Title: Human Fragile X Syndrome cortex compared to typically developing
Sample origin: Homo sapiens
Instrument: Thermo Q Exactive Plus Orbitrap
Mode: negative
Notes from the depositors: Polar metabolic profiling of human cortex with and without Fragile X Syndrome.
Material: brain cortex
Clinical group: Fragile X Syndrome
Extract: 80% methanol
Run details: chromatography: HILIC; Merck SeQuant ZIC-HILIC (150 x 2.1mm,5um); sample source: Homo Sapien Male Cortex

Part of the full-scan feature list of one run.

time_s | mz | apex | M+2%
182 | 121.040 | 1.9e6 | -
182 | 130.086 | 4.1e5 | -
184 | 188.035 | 7.5e5 | -
184 | 144.044 | 5.7e5 | -
185 | 106.040 | 8.1e5 | -
185 | 156.995 | 6.2e5 | -
187 | 117.054 | 7.6e5 | -
190 | 121.028 | 4.4e5 | -
191 | 166.053 | 7.6e5 | -
195 | 88.039 | 3.9e5 | -
197 | 130.086 | 4.0e5 | -
204 | 230.013 | 1.7e6 | 5
204 | 76.969 | 4.3e5 | -
207 | 130.086 | 4.0e5 | -
208 | 166.053 | 7.9e5 | -
208 | 102.055 | 4.5e5 | -
210 | 106.040 | 8.2e5 | -
211 | 89.023 | 2.6e6 | -
211 | 94.979 | 1.1e6 | -
219 | 106.040 | 4.2e5 | -
227 | 107.035 | 4.4e5 | -
229 | 89.023 | 2.6e6 | -
230 | 133.991 | 8.0e5 | 5
230 | 177.022 | 3.9e5 | -
233 | 192.033 | 7.2e5 | -
239 | 166.053 | 7.9e5 | -
240 | 111.019 | 6.0e6 | 1
242 | 187.108 | 5.4e5 | -
243 | 212.002 | 4.6e5 | -
246 | 134.046 | 1.3e6 | -
248 | 88.039 | 4.3e5 | -
249 | 89.023 | 2.7e6 | -
252 | 249.063 | 6.9e5 | -
253 | 134.046 | 1.4e6 | -
253 | 88.039 | 4.2e5 | -
255 | 89.023 | 2.6e6 | -
256 | 103.039 | 1.6e6 | -
256 | 217.119 | 9.2e5 | -
256 | 166.053 | 7.7e5 | -
261 | 106.040 | 7.6e5 | -
266 | 89.023 | 2.7e6 | -
266 | 132.011 | 8.4e5 | -
266 | 189.033 | 5.7e5 | -
266 | 76.969 | 4.1e5 | -
268 | 166.053 | 8.5e5 | -
269 | 88.039 | 5.9e5 | -
279 | 218.103 | 9.6e6 | -
279 | 166.053 | 8.4e5 | -
279 | 110.975 | 7.8e5 | -
279 | 88.039 | 7.2e5 | -
279 | 130.050 | 4.2e5 | -
281 | 112.050 | 8.4e6 | 3
281 | 102.055 | 6.0e5 | -
284 | 188.056 | 5.8e5 | -
284 | 462.173 | 5.4e5 | -
285 | 166.053 | 8.0e5 | -
287 | 130.050 | 4.4e5 | -
288 | 147.044 | 4.8e5 | -
291 | 130.050 | 4.6e5 | -
292 | 164.071 | 1.0e7 | -
292 | 190.071 | 9.2e5 | -
292 | 103.039 | 6.9e5 | -
292 | 166.017 | 6.9e5 | -
294 | 89.023 | 5.2e6 | -
294 | 111.019 | 4.7e6 | -
294 | 408.141 | 1.3e6 | 2
294 | 82.953 | 1.2e6 | -
294 | 76.969 | 4.5e5 | -
294 | 306.058 | 4.1e5 | -
295 | 279.039 | 6.3e5 | -
295 | 495.118 | 5.6e5 | 2
297 | 181.050 | 1.5e6 | -
297 | 327.024 | 4.4e5 | 35
297 | 84.950 | 4.3e5 | -
298 | 243.062 | 1.7e6 | -
298 | 94.979 | 1.1e6 | -
298 | 103.039 | 9.3e5 | -
298 | 166.053 | 7.0e5 | -
298 | 76.969 | 4.3e5 | -
298 | 425.120 | 4.0e5 | 4
300 | 92.024 | 5.9e5 | -
302 | 89.023 | 4.6e7 | -
302 | 91.039 | 3.6e5 | -
304 | 130.086 | 3.1e6 | -
304 | 136.033 | 1.8e6 | -
304 | 178.017 | 1.4e6 | -
304 | 341.080 | 9.5e5 | -
304 | 76.969 | 5.3e5 | -
304 | 379.101 | 1.1e6 | 2
305 | 103.039 | 1.0e6 | -
305 | 89.020 | 4.9e5 | -
308 | 94.979 | 1.1e6 | -
309 | 89.023 | 1.0e8 | -
309 | 93.033 | 1.4e6 | -
309 | 136.027 | 7.9e5 | -
311 | 91.039 | 1.4e6 | -
311 | 203.103 | 1.1e6 | -
312 | 293.052 | 2.6e6 | -
314 | 135.030 | 5.6e7 | -
314 | 106.040 | 6.4e5 | -
315 | 92.024 | 2.4e6 | -
315 | 71.012 | 5.0e5 | -
317 | 89.023 | 1.8e8 | -
317 | 189.057 | 1.0e7 | 1
317 | 91.039 | 1.3e6 | -
317 | 157.012 | 8.4e5 | -
317 | 135.025 | 3.7e5 | -
318 | 188.060 | 2.8e6 | 25
318 | 112.050 | 1.7e6 | -
318 | 160.061 | 6.9e5 | -
319 | 329.037 | 4.8e5 | -
321 | 89.050 | 5.7e5 | -
321 | 226.083 | 5.2e5 | -
322 | 89.030 | 3.7e5 | -
324 | 288.986 | 8.7e5 | -
324 | 89.014 | 6.3e5 | -
325 | 187.041 | 6.2e7 | 1
325 | 186.045 | 1.6e7 | 26
325 | 130.086 | 1.5e7 | -
325 | 270.976 | 2.0e6 | -
325 | 112.050 | 1.7e6 | -
325 | 71.012 | 5.4e5 | -
325 | 115.020 | 5.3e5 | -
325 | 269.979 | 5.2e5 | -
325 | 192.997 | 4.9e5 | -
326 | 89.023 | 2.4e8 | 1
326 | 87.007 | 9.9e5 | -
328 | 94.979 | 1.3e6 | -
329 | 365.091 | 3.8e5 | -
331 | 89.023 | 2.2e8 | -
331 | 76.969 | 5.2e5 | -
334 | 221.012 | 2.0e6 | -
334 | 129.037 | 9.3e5 | -
334 | 106.040 | 6.8e5 | -
335 | 89.026 | 7.0e5 | -
336 | 102.055 | 5.5e5 | -
338 | 129.037 | 1.5e6 | -
338 | 94.979 | 1.4e6 | -
339 | 89.023 | 8.5e7 | -
341 | 217.082 | 1.1e7 | 1
341 | 102.055 | 5.1e5 | -
341 | 196.072 | 4.7e5 | -
344 | 176.056 | 4.4e5 | -
345 | 267.074 | 2.0e7 | 1
346 | 128.034 | 3.0e7 | -
347 | 535.155 | 6.5e5 | -
348 | 94.979 | 1.5e6 | -
348 | 396.116 | 5.5e5 | -
349 | 89.023 | 3.3e7 | -
349 | 330.069 | 4.2e5 | -
349 | 116.070 | 3.6e5 | -
354 | 148.043 | 1.6e6 | -
354 | 126.019 | 4.3e5 | -
354 | 142.997 | 3.8e5 | -
355 | 187.041 | 2.0e7 | -
355 | 94.979 | 1.6e6 | -
355 | 90.026 | 7.9e5 | -
356 | 203.082 | 4.4e6 | 1
358 | 229.048 | 3.0e6 | -
358 | 90.026 | 7.1e5 | -
358 | 187.072 | 5.4e5 | -
359 | 106.040 | 5.7e5 | -
361 | 89.023 | 2.1e7 | -
362 | 199.072 | 1.1e6 | -
364 | 144.029 | 1.7e6 | -
365 | 192.033 | 3.0e6 | -
365 | 94.979 | 2.3e6 | -
365 | 384.061 | 4.3e5 | 6
367 | 89.023 | 2.7e7 | -
367 | 126.018 | 1.0e6 | -
367 | 102.055 | 5.4e5 | -
369 | 146.045 | 2.7e6 | -
371 | 126.986 | 7.7e5 | -
372 | 129.018 | 5.6e5 | -
374 | 89.023 | 2.0e7 | -
374 | 130.086 | 2.8e6 | -
374 | 166.053 | 7.2e5 | -
375 | 242.078 | 5.1e5 | -
377 | 189.040 | 3.5e6 | 1
377 | 94.979 | 3.2e6 | -
377 | 106.980 | 4.5e5 | -
378 | 124.990 | 2.4e7 | 5
378 | 79.956 | 5.0e5 | -
378 | 102.055 | 4.7e5 | -
382 | 90.026 | 6.0e5 | -
384 | 163.060 | 1.6e6 | -
387 | 277.025 | 7.4e5 | 5
388 | 94.979 | 2.8e6 | -
388 | 243.062 | 2.1e6 | 2
390 | 102.055 | 5.1e5 | -
393 | 89.023 | 1.7e7 | -
393 | 114.055 | 4.8e5 | -
395 | 116.070 | 5.9e6 | 1
398 | 173.007 | 5.7e5 | -
400 | 151.025 | 3.7e7 | -
400 | 108.019 | 6.8e5 | -
400 | 325.042 | 6.4e5 | -
400 | 152.022 | 5.4e5 | -
401 | 89.023 | 1.3e7 | -
403 | 152.995 | 3.6e6 | -
404 | 89.023 | 1.5e7 | -
407 | 151.030 | 4.6e5 | -
410 | 130.086 | 2.2e6 | -
410 | 129.018 | 6.3e5 | -
410 | 191.019 | 4.5e5 | -
410 | 282.084 | 2.4e6 | -
411 | 114.055 | 2.8e6 | -
411 | 76.969 | 9.3e5 | -
411 | 219.098 | 3.9e5 | -
414 | 94.979 | 2.7e6 | -
416 | 204.087 | 8.1e5 | -
417 | 179.055 | 2.1e6 | 1
418 | 172.957 | 5.3e5 | -
419 | 383.123 | 8.3e5 | -
419 | 354.032 | 6.1e5 | -
420 | 89.023 | 1.3e7 | -
420 | 180.066 | 1.1e7 | -
420 | 149.045 | 1.1e6 | -
420 | 216.098 | 4.3e5 | -
421 | 202.048 | 5.1e5 | -
421 | 222.044 | 4.0e5 | -
422 | 265.074 | 8.7e5 | 1
422 | 333.012 | 4.4e5 | 6
423 | 151.060 | 3.9e6 | -
423 | 311.116 | 1.7e6 | 2
423 | 105.018 | 8.7e5 | -
423 | 175.072 | 7.9e5 | -
423 | 310.119 | 4.1e5 | -
426 | 283.069 | 9.1e5 | -
426 | 205.082 | 6.0e5 | -
430 | 383.114 | 1.3e6 | 4
431 | 89.023 | 1.5e7 | -
431 | 94.979 | 2.3e6 | -
431 | 295.084 | 1.4e6 | 3
431 | 102.055 | 5.4e5 | -
431 | 132.029 | 4.0e5 | -
431 | 294.088 | 3.6e5 | -
433 | 130.086 | 2.1e6 | -
433 | 166.053 | 5.0e5 | -
434 | 167.020 | 6.0e5 | -
437 | 106.040 | 5.2e5 | -
439 | 102.055 | 4.5e5 | -
440 | 239.003 | 4.3e5 | -
442 | 94.979 | 2.6e6 | -
442 | 664.118 | 8.7e5 | -
443 | 135.029 | 2.2e7 | 1
443 | 89.023 | 1.2e7 | -
443 | 279.053 | 5.2e5 | 3
445 | 322.083 | 5.6e5 | -
446 | 323.079 | 2.2e6 | -
449 | 173.008 | 1.8e6 | -
450 | 166.053 | 4.8e5 | -
451 | 367.105 | 4.4e5 | -
452 | 89.023 | 1.3e7 | -
452 | 245.043 | 1.2e7 | 2
452 | 167.020 | 5.5e6 | 1
452 | 102.055 | 6.9e5 | -
452 | 335.050 | 4.6e5 | -
455 | 128.034 | 3.6e5 | -
456 | 90.026 | 3.8e5 | -
456 | 369.121 | 9.1e5 | -
458 | 173.008 | 3.0e6 | 1
458 | 129.018 | 4.5e5 | -
458 | 325.095 | 1.4e6 | 3
460 | 203.053 | 4.0e5 | -
462 | 89.023 | 1.2e7 | -
462 | 181.071 | 1.1e7 | 1
464 | 230.067 | 7.8e5 | -
465 | 372.140 | 5.5e5 | -
466 | 102.055 | 5.1e5 | -
468 | 118.050 | 4.3e5 | -
468 | 371.136 | 4.1e6 | -
468 | 355.105 | 1.7e6 | -
468 | 370.140 | 1.1e6 | -
468 | 354.109 | 4.1e5 | -
469 | 88.039 | 8.8e5 | -
469 | 285.045 | 4.5e5 | -
469 | 129.018 | 4.3e5 | -
469 | 290.088 | 1.1e6 | -
471 | 217.048 | 7.0e6 | 34
472 | 78.958 | 5.2e5 | -
472 | 87.007 | 4.8e5 | -
472 | 398.135 | 6.1e5 | -
473 | 399.131 | 2.4e6 | -
475 | 308.099 | 5.9e6 | 2
475 | 88.039 | 4.2e6 | -
475 | 209.066 | 1.0e6 | -
475 | 119.034 | 6.9e5 | -
475 | 102.055 | 5.2e5 | -
475 | 101.023 | 4.8e5 | -
475 | 247.040 | 1.6e6 | -
475 | 429.142 | 6.7e5 | -
476 | 288.120 | 7.4e5 | -
476 | 146.045 | 3.6e5 | -
478 | 78.958 | 8.4e5 | -
478 | 427.126 | 4.9e5 | -
478 | 457.137 | 3.6e5 | -
479 | 118.050 | 2.4e6 | -
479 | 94.979 | 1.9e6 | -
479 | 162.838 | 7.7e5 | -
479 | 129.018 | 6.9e5 | -
479 | 226.012 | 5.3e5 | 36
481 | 154.061 | 8.8e6 | 1
481 | 226.996 | 5.0e6 | 33
481 | 292.072 | 3.2e6 | 32
481 | 275.054 | 1.4e6 | 35
481 | 99.007 | 7.9e5 | -
481 | 160.841 | 7.8e5 | -
481 | 111.007 | 4.1e5 | -
481 | 242.080 | 5.7e6 | 1
482 | 88.039 | 1.9e7 | -
482 | 171.005 | 1.0e7 | -
482 | 197.021 | 2.5e6 | -
482 | 226.048 | 5.8e5 | -
482 | 102.055 | 4.4e5 | -
482 | 215.032 | 4.4e5 | -
482 | 318.096 | 3.3e6 | 3
482 | 383.100 | 3.6e5 | -
483 | 89.023 | 1.5e7 | -
483 | 256.095 | 3.2e6 | -
483 | 346.056 | 2.8e6 | -
483 | 94.979 | 1.9e6 | -
483 | 231.098 | 8.2e5 | 3
483 | 116.070 | 8.0e5 | -
483 | 152.995 | 4.4e5 | -
485 | 202.071 | 1.3e6 | -
485 | 78.958 | 9.0e5 | -
485 | 230.012 | 6.0e5 | 8
485 | 166.038 | 4.1e5 | -
485 | 127.050 | 3.8e5 | -
486 | 142.997 | 2.2e6 | -
486 | 197.807 | 1.4e6 | -
486 | 195.810 | 1.1e6 | -
486 | 199.804 | 7.0e5 | -
486 | 106.040 | 3.8e5 | -
488 | 88.039 | 3.2e7 | -
488 | 387.165 | 5.6e6 | 2
488 | 208.985 | 8.3e5 | -
489 | 128.034 | 1.2e6 | -
490 | 89.023 | 1.5e7 | -
490 | 76.969 | 7.8e5 | -
492 | 88.039 | 3.9e7 | 1
492 | 165.039 | 1.4e7 | -
492 | 130.061 | 1.2e7 | 1
492 | 116.070 | 9.3e5 | -
492 | 114.055 | 3.6e5 | -
493 | 402.165 | 5.4e5 | 2
495 | 218.066 | 5.5e6 | 1
496 | 157.122 | 9.3e5 | -
496 | 283.114 | 8.7e5 | -
496 | 211.082 | 5.1e5 | -
496 | 145.054 | 3.8e5 | -
498 | 88.039 | 3.1e7 | -
498 | 112.050 | 4.2e6 | -
498 | 102.055 | 7.1e5 | -
498 | 146.058 | 6.6e5 | -
498 | 129.018 | 6.2e5 | -
499 | 170.045 | 1.1e6 | -
499 | 298.113 | 6.0e5 | -
499 | 128.053 | 5.6e5 | -
499 | 147.065 | 5.6e5 | -
499 | 319.078 | 4.7e5 | 6
500 | 195.050 | 3.1e7 | 1
500 | 101.071 | 4.1e5 | -
500 | 121.028 | 3.6e5 | -
501 | 299.025 | 6.5e5 | -
502 | 145.061 | 9.0e7 | -
502 | 127.050 | 9.9e6 | -
502 | 146.064 | 5.1e6 | -
502 | 109.039 | 8.0e5 | -
502 | 87.007 | 7.1e5 | -
502 | 115.002 | 6.1e5 | -
502 | 106.040 | 5.4e5 | -
502 | 415.126 | 4.2e5 | -
502 | 399.095 | 8.1e5 | -
502 | 313.113 | 5.5e5 | 1
503 | 188.056 | 3.5e7 | 1
503 | 93.033 | 1.3e6 | -
503 | 294.029 | 6.0e5 | -
503 | 443.121 | 4.2e5 | -
505 | 131.045 | 9.3e5 | -
505 | 167.043 | 6.9e5 | -
505 | 682.129 | 6.8e5 | 6
506 | 124.006 | 2.4e7 | 5
506 | 161.045 | 3.4e6 | -
506 | 87.007 | 1.8e6 | -
506 | 76.969 | 8.3e5 | -
506 | 200.056 | 5.3e5 | -
506 | 204.051 | 4.0e5 | -
506 | 423.095 | 3.7e5 | -
507 | 89.023 | 1.0e7 | -
507 | 379.069 | 1.9e6 | 3
507 | 145.065 | 1.1e6 | -
507 | 378.073 | 4.9e5 | -
509 | 300.040 | 8.5e5 | 7
509 | 271.004 | 4.7e5 | -
510 | 175.024 | 7.9e7 | 1
510 | 93.033 | 1.3e6 | -
510 | 358.046 | 1.0e6 | -
510 | 79.956 | 7.4e5 | -
